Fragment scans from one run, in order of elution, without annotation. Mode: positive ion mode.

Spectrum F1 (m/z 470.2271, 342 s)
345.1435 ... 100;
346.1471 ... 28;
198.0208 ... 22;
134.0593 ... 16;
180.1016 ... 8;
166.0507 ... 5;
327.1346 ... 4;
453.1183 ... 4;
434.1118 ... 4;
239.0872 ... 3;
347.1501 ... 3;
317.1476 ... 3;
108.0450 ... 3;
347.1067 ... 3;
268.1200 ... 3;
156.0101 ... 3;
281.1257 ... 3;
162.0903 ... 3;
146.0578 ... 2;
309.1212 ... 2;
435.1133 ... 2;
135.0647 ... 2

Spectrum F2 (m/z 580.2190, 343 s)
202.0839 ... 100;
325.1514 ... 50;
133.0872 ... 32;
180.0999 ... 30;
278.0573 ... 23;
261.0309 ... 20;
146.0560 ... 20;
303.1679 ... 19;
222.1120 ... 18;
203.0847 ... 17;
124.0796 ... 14;
326.1579 ... 12;
146.0972 ... 11;
302.0771 ... 10;
313.1461 ... 10;
290.1429 ... 10;
459.2106 ... 9;
247.1622 ... 9;
457.1675 ... 9;
204.1001 ... 9;
166.0499 ... 9;
175.0921 ... 9

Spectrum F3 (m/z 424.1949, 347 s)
160.0387 ... 100;
178.0495 ... 49;
238.0703 ... 35;
134.0599 ... 24;
196.0598 ... 19;
132.0442 ... 13;
161.0406 ... 8;
239.0734 ... 6;
104.0495 ... 6;
135.0627 ... 5;
144.0542 ... 4;
211.1307 ... 4;
197.0631 ... 4;
179.0540 ... 3;
153.0421 ... 3;
180.1032 ... 3;
328.1531 ... 3;
125.0965 ... 2;
109.1013 ... 2;
193.1271 ... 2;
422.2850 ... 2;
220.0582 ... 2

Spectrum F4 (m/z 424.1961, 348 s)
160.0391 ... 100;
178.0494 ... 57;
134.0596 ... 34;
238.0715 ... 31;
132.0442 ... 16;
196.0581 ... 15;
161.0421 ... 12;
179.0526 ... 5;
144.0565 ... 5;
239.0735 ... 4;
91.0519 ... 3;
211.1324 ... 3;
104.0484 ... 3;
133.0494 ... 3;
154.0488 ... 3;
180.0629 ... 3;
407.1666 ... 2;
135.0308 ... 2;
299.1958 ... 2;
106.0632 ... 2;
153.0376 ... 2;
175.1136 ... 2

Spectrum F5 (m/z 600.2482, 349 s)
301.1536 ... 100;
180.1018 ... 64;
583.1688 ... 60;
565.1603 ... 34;
302.1587 ... 27;
584.1713 ... 20;
303.1685 ... 17;
566.1619 ... 11;
583.2543 ... 10;
600.2471 ... 9;
156.0066 ... 9;
166.0875 ... 9;
474.1333 ... 7;
389.0775 ... 6;
311.1506 ... 6;
181.1037 ... 6;
321.1407 ... 6;
257.1700 ... 6;
215.1394 ... 6;
246.1093 ... 6;
297.1162 ... 6;
343.1277 ... 6

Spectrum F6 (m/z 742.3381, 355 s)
742.3397 ... 100;
494.1883 ... 80;
495.1930 ... 45;
301.1507 ... 39;
180.1018 ... 19;
303.1649 ... 18;
617.2578 ... 17;
452.1785 ... 16;
273.1576 ... 15;
148.0727 ... 13;
545.2292 ... 13;
317.1085 ... 11;
589.2950 ... 10;
618.2614 ... 10;
496.1954 ... 10;
327.0959 ... 9;
740.3234 ... 9;
442.1968 ... 8;
453.1681 ... 8;
464.2121 ... 8;
413.1834 ... 8;
724.3344 ... 7

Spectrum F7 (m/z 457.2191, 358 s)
379.1857 ... 100;
145.0635 ... 67;
397.1984 ... 63;
173.0938 ... 62;
245.1158 ... 53;
351.1923 ... 49;
159.0788 ... 47;
177.1254 ... 47;
171.1137 ... 47;
337.1753 ... 47;
185.0943 ... 46;
215.0679 ... 46;
145.0993 ... 43;
249.1263 ... 43;
333.1801 ... 42;
248.1177 ... 41;
135.1139 ... 40;
319.1701 ... 40;
227.1054 ... 38;
171.0790 ... 37;
95.0493 ... 36;
131.0840 ... 36

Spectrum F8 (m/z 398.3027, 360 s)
272.1265 ... 100;
398.3029 ... 77;
273.1294 ... 24;
380.2925 ... 14;
212.1040 ... 8;
381.2963 ... 6;
361.0773 ... 5;
254.1154 ... 4;
281.2227 ... 4;
362.2805 ... 4;
274.1330 ... 4;
240.1705 ... 4;
199.0997 ... 4;
147.1136 ... 4;
226.1105 ... 3;
336.2654 ... 3;
156.0103 ... 3;
329.1149 ... 3;
257.1054 ... 3;
161.1286 ... 3;
180.0975 ... 3;
121.0627 ... 3

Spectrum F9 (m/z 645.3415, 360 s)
645.3426 ... 100;
180.1001 ... 90;
303.1654 ... 16;
156.0079 ... 9;
273.1204 ... 9;
181.1039 ... 8;
301.1492 ... 7;
304.1693 ... 7;
166.0835 ... 6;
136.0701 ... 6;
163.0421 ... 6;
229.1360 ... 5;
330.1434 ... 5;
283.2419 ... 5;
325.1077 ... 5;
500.1910 ... 5;
212.0750 ... 5;
629.3019 ... 5;
124.0729 ... 5;
154.0459 ... 5;
206.0765 ... 5;
299.1351 ... 5

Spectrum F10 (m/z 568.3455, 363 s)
154.0489 ... 100;
159.1162 ... 96;
276.1584 ... 95;
135.1160 ... 88;
136.0402 ... 73;
211.1325 ... 69;
180.1013 ... 67;
177.1245 ... 58;
432.2346 ... 53;
156.0097 ... 53;
354.2014 ... 53;
149.1308 ... 52;
412.3194 ... 51;
133.0993 ... 49;
121.1004 ... 47;
105.0687 ... 47;
195.1367 ... 44;
450.2467 ... 44;
166.0486 ... 40;
146.0237 ... 39;
301.1501 ... 38;
468.2703 ... 37

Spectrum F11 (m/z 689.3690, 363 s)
689.3674 ... 100;
180.1008 ... 16;
181.1076 ... 5;
405.2552 ... 4;
303.1695 ... 4;
283.0994 ... 4;
369.2298 ... 4;
177.0508 ... 4;
231.1697 ... 4;
162.0765 ... 4;
288.1440 ... 3;
561.2725 ... 3;
162.1096 ... 3;
342.1407 ... 3;
217.0771 ... 3;
385.1943 ... 3;
299.1797 ... 3;
403.2162 ... 3;
329.1019 ... 3;
673.1759 ... 3;
291.1707 ... 3;
687.3738 ... 3

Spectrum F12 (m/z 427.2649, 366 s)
427.2649 ... 100;
392.2173 ... 18;
166.0843 ... 13;
180.1020 ... 12;
228.0645 ... 9;
410.2264 ... 8;
159.1146 ... 8;
361.0776 ... 8;
333.0810 ... 6;
237.1591 ... 5;
255.1039 ... 5;
407.0850 ... 5;
393.2281 ... 5;
294.1635 ... 5;
292.1219 ... 5;
408.0671 ... 5;
338.1609 ... 4;
389.0721 ... 4;
407.1774 ... 4;
227.1051 ... 4;
213.0366 ... 4;
257.1027 ... 4

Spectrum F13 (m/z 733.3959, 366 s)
733.3966 ... 100;
180.1021 ... 9;
303.1697 ... 9;
429.2497 ... 3;
307.1261 ... 3;
155.0677 ... 3;
304.1664 ... 3;
166.0872 ... 3;
610.1819 ... 3;
181.1063 ... 2;
301.1551 ... 2;
154.0506 ... 2;
291.1682 ... 2;
159.0898 ... 2;
434.2026 ... 2;
201.1260 ... 2;
124.0774 ... 2;
187.1392 ... 2;
178.0480 ... 2;
417.1259 ... 2;
443.2275 ... 2;
593.1612 ... 2

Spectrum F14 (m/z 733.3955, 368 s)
733.3949 ... 100;
180.1007 ... 30;
303.1695 ... 19;
307.1283 ... 14;
156.0099 ... 9;
301.1542 ... 8;
611.1665 ... 7;
566.1783 ... 6;
302.1543 ... 6;
432.2163 ... 6;
232.0596 ... 5;
381.2106 ... 5;
295.1340 ... 5;
229.1578 ... 5;
182.1108 ... 5;
233.1552 ... 5;
351.1985 ... 5;
195.0998 ... 5;
155.0697 ... 5;
610.1569 ... 5;
154.0521 ... 5;
304.1707 ... 5

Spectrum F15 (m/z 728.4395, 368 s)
133.0868 ... 100;
165.0880 ... 54;
180.1006 ... 53;
303.1710 ... 43;
121.0644 ... 36;
285.0789 ... 32;
166.0857 ... 31;
209.1178 ... 28;
429.2596 ... 28;
177.1107 ... 27;
441.1870 ... 27;
411.2092 ... 26;
191.1470 ... 25;
119.0863 ... 25;
124.0754 ... 24;
304.1641 ... 23;
443.2332 ... 23;
301.1569 ... 23;
178.1133 ... 23;
376.2283 ... 22;
713.3098 ... 22;
427.2636 ... 21

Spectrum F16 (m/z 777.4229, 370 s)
777.4234 ... 100;
303.1678 ... 7;
180.1001 ... 5;
427.2687 ... 4;
120.0801 ... 3;
191.0886 ... 2;
289.1514 ... 2;
304.1732 ... 2;
470.1637 ... 2;
291.1733 ... 2;
181.1089 ... 2;
565.2503 ... 2;
301.1509 ... 2;
202.0887 ... 2;
708.1079 ... 2;
428.2681 ... 2;
165.0849 ... 2;
464.1766 ... 2;
405.0873 ... 2;
167.0942 ... 2;
196.0646 ... 2;
299.0616 ... 2

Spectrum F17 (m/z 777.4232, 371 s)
777.4243 ... 100;
289.1500 ... 11;
180.0979 ... 7;
292.1720 ... 5;
120.0799 ... 5;
303.1720 ... 5;
305.1793 ... 5;
299.1388 ... 4;
147.0445 ... 4;
159.0635 ... 4;
775.2544 ... 4;
359.1243 ... 4;
163.1089 ... 4;
521.2513 ... 4;
351.1085 ... 4;
301.1559 ... 4;
305.1041 ... 4;
387.1047 ... 4;
213.1172 ... 4;
281.0974 ... 4;
586.1732 ... 4;
304.1761 ... 3

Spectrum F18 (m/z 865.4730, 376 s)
865.4729 ... 100;
375.1884 ... 13;
455.2121 ... 9;
155.0700 ... 8;
250.1070 ... 6;
121.0634 ... 5;
303.1724 ... 5;
252.1272 ... 5;
192.1012 ... 5;
289.1579 ... 4;
494.2259 ... 4;
481.1902 ... 4;
451.1783 ... 4;
395.1970 ... 3;
277.1168 ... 3;
401.3036 ... 3;
301.1542 ... 3;
180.1041 ... 3;
599.1911 ... 3;
411.0835 ... 3;
243.1119 ... 3;
417.1633 ... 3

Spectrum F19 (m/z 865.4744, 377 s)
865.4739 ... 100;
455.2054 ... 61;
375.1905 ... 30;
155.0742 ... 19;
250.1048 ... 17;
355.2593 ... 14;
252.1225 ... 12;
303.1673 ... 12;
410.0986 ... 11;
419.2029 ... 11;
456.2083 ... 11;
412.2113 ... 11;
374.2777 ... 10;
301.1566 ... 10;
411.0901 ... 10;
151.0778 ... 9;
269.1169 ... 9;
413.2036 ... 9;
289.1537 ... 9;
197.1170 ... 9;
537.2848 ... 9;
462.2146 ... 8

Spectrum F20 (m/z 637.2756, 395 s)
484.2328 ... 100;
300.1216 ... 77;
619.2590 ... 62;
485.2378 ... 38;
466.2204 ... 37;
601.2480 ... 32;
275.1999 ... 31;
180.1011 ... 31;
133.0844 ... 29;
301.1570 ... 28;
620.2598 ... 27;
583.2387 ... 25;
111.0702 ... 23;
177.1141 ... 23;
138.0943 ... 21;
584.2449 ... 19;
272.1259 ... 18;
602.2568 ... 18;
133.1018 ... 17;
276.2069 ... 17;
345.1797 ... 16;
144.0757 ... 15

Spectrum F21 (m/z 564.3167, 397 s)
475.2065 ... 100;
386.2287 ... 77;
136.9240 ... 69;
246.1119 ... 66;
154.9308 ... 65;
236.1281 ... 60;
445.2039 ... 60;
457.1902 ... 56;
195.9570 ... 54;
189.1622 ... 53;
177.9474 ... 52;
228.0971 ... 51;
218.1153 ... 51;
439.1769 ... 51;
264.1232 ... 48;
178.0474 ... 47;
196.0606 ... 44;
247.1147 ... 43;
172.9406 ... 43;
304.1518 ... 42;
368.2193 ... 42;
136.0384 ... 41

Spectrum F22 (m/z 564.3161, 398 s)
236.1258 ... 100;
180.1002 ... 83;
475.2000 ... 67;
136.9211 ... 65;
228.0993 ... 59;
154.9324 ... 56;
439.1799 ... 54;
445.2014 ... 52;
136.0385 ... 50;
189.1641 ... 50;
246.1119 ... 45;
177.9477 ... 45;
386.2323 ... 45;
288.1577 ... 45;
368.2192 ... 41;
213.9703 ... 36;
268.1281 ... 36;
264.1221 ... 35;
457.1917 ... 30;
147.1137 ... 30;
272.1244 ... 30;
148.0393 ... 29

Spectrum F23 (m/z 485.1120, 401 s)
311.0904 ... 100;
156.0107 ... 97;
329.0996 ... 47;
108.0444 ... 43;
312.0966 ... 41;
206.0799 ... 26;
403.1387 ... 25;
184.0751 ... 24;
283.1039 ... 24;
268.0733 ... 24;
157.0116 ... 18;
470.2800 ... 17;
142.9397 ... 16;
128.0696 ... 16;
255.1002 ... 15;
288.1512 ... 15;
187.1490 ... 15;
228.1822 ... 15;
92.0477 ... 14;
443.1136 ... 14;
350.0588 ... 14;
345.1078 ... 14

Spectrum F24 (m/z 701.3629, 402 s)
238.0699 ... 100;
178.0490 ... 36;
346.1646 ... 35;
160.0400 ... 34;
134.0597 ... 30;
239.0781 ... 23;
252.1242 ... 23;
699.3461 ... 19;
180.1014 ... 18;
196.0609 ... 18;
193.1195 ... 15;
354.2054 ... 13;
495.6027 ... 13;
447.2846 ... 12;
470.2736 ... 12;
289.1535 ... 12;
365.1651 ... 11;
301.1472 ... 11;
346.2145 ... 11;
583.2643 ... 11;
148.0411 ... 11;
303.1732 ... 10

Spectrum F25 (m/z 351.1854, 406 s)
160.0387 ... 100;
136.0388 ... 92;
178.0498 ... 47;
154.0491 ... 34;
132.0438 ... 29;
108.0437 ... 28;
134.0600 ... 16;
238.0690 ... 15;
137.0418 ... 15;
196.0597 ... 14;
334.1793 ... 13;
301.1537 ... 12;
110.0598 ... 9;
161.0416 ... 9;
104.0492 ... 8;
252.1180 ... 7;
135.0303 ... 6;
179.0517 ... 5;
197.0645 ... 5;
133.0482 ... 4;
149.0913 ... 4;
234.1107 ... 4

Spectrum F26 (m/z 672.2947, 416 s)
511.1903 ... 100;
493.1765 ... 96;
672.2924 ... 86;
512.1899 ... 46;
180.0976 ... 45;
301.1528 ... 31;
613.2227 ... 29;
357.0497 ... 25;
494.1765 ... 24;
513.1918 ... 23;
162.1143 ... 22;
595.2092 ... 21;
654.3702 ... 19;
155.0691 ... 17;
307.1560 ... 17;
387.0612 ... 17;
358.0597 ... 16;
159.1125 ... 16;
196.0564 ... 15;
375.0578 ... 15;
614.2214 ... 15;
281.0940 ... 15

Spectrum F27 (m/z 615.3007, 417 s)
180.1004 ... 100;
490.2221 ... 80;
491.2233 ... 28;
342.1670 ... 26;
583.2546 ... 25;
303.1687 ... 25;
255.1095 ... 20;
345.1462 ... 17;
107.0487 ... 17;
253.1346 ... 17;
304.1743 ... 17;
343.1736 ... 16;
324.1592 ... 15;
256.1099 ... 15;
318.0823 ... 14;
579.3484 ... 13;
492.2264 ... 12;
289.1405 ... 12;
265.1368 ... 11;
372.1878 ... 11;
301.1538 ... 11;
305.0948 ... 11

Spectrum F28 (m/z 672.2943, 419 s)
493.1789 ... 100;
180.1014 ... 72;
511.1914 ... 53;
613.2184 ... 51;
512.1949 ... 44;
357.0555 ... 41;
672.2953 ... 39;
303.1745 ... 33;
144.0995 ... 30;
202.0974 ... 29;
494.1803 ... 27;
595.2128 ... 25;
449.1977 ... 23;
452.6693 ... 22;
235.1589 ... 22;
208.1079 ... 21;
134.0909 ... 21;
156.0148 ... 21;
287.1441 ... 21;
369.1836 ... 20;
413.8896 ... 20;
453.7399 ... 20

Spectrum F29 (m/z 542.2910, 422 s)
510.0920 ... 100;
528.1027 ... 88;
162.1121 ... 82;
492.0808 ... 37;
337.2516 ... 16;
490.2939 ... 14;
236.0902 ... 14;
335.2352 ... 13;
227.1438 ... 12;
163.1161 ... 11;
467.0838 ... 10;
331.0677 ... 10;
491.2979 ... 9;
483.2150 ... 9;
456.0782 ... 8;
339.1739 ... 8;
180.0998 ... 8;
353.2426 ... 8;
319.2446 ... 8;
209.1319 ... 7;
218.0820 ... 7;
349.0813 ... 7

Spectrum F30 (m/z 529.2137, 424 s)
289.1545 ... 100;
290.1565 ... 21;
229.1333 ... 19;
243.1008 ... 18;
395.2261 ... 17;
411.1964 ... 16;
357.2770 ... 14;
95.0840 ... 13;
154.0517 ... 13;
151.0801 ... 12;
271.1390 ... 12;
160.0431 ... 11;
243.1503 ... 11;
241.0836 ... 11;
160.1194 ... 11;
529.2127 ... 11;
511.2416 ... 11;
153.0730 ... 10;
173.1261 ... 10;
301.1493 ... 10;
118.0825 ... 10;
512.3029 ... 10

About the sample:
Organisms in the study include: Homo sapiens, Rattus norvegicus
Mass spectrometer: maXis
Preparation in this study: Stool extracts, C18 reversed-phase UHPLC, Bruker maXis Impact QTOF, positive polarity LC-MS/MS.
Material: stool
Method: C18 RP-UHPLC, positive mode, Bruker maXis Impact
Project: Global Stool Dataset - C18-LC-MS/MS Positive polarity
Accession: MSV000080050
